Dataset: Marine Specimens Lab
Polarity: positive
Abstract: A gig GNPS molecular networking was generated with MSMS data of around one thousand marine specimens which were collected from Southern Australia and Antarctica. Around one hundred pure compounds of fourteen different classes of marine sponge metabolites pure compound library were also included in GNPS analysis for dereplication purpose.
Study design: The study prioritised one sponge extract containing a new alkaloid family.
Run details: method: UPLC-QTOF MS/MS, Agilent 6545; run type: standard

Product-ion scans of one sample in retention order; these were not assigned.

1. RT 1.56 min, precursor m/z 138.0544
137.901 [1000] 137.937 [32]

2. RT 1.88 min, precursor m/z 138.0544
137.909 [1000] 138.053 [121]

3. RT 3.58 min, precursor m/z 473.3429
109.100 [81] 111.077 [56]
159.080 [45] 190.048 [18]
251.042 [42] 262.132 [25]
298.154 [41] 305.166 [15]
343.099 [42] 473.343 [1000]

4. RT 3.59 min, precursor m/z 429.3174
105.067 [18] 109.063 [40]
117.070 [135] 134.069 [32]
254.191 [9] 265.969 [46]
379.073 [28] 426.776 [12]
429.322 [1000]

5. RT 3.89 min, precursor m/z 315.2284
105.071 [773] 107.066 [333]
109.045 [288] 109.099 [204]
116.043 [542] 120.042 [207]
121.046 [53] 124.087 [555]
131.090 [613] 147.065 [627]
159.077 [1000]

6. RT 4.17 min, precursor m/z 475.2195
103.132 [156] 109.100 [287]
117.026 [140] 145.099 [163]
156.090 [144] 157.100 [296]
161.090 [175] 169.104 [150]
173.127 [133] 179.064 [187]
181.057 [134] 182.105 [139]
185.131 [575] 193.075 [260]
211.091 [467] 221.110 [986]
222.113 [254] 223.107 [1000]
247.127 [133] 250.120 [220]
252.044 [150] 370.989 [126]

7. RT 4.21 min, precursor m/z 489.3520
141.123 [842] 195.101 [1000]
199.080 [298] 229.063 [473]
279.159 [61] 288.979 [464]
345.230 [311]

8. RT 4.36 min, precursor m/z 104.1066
101.123 [1000]
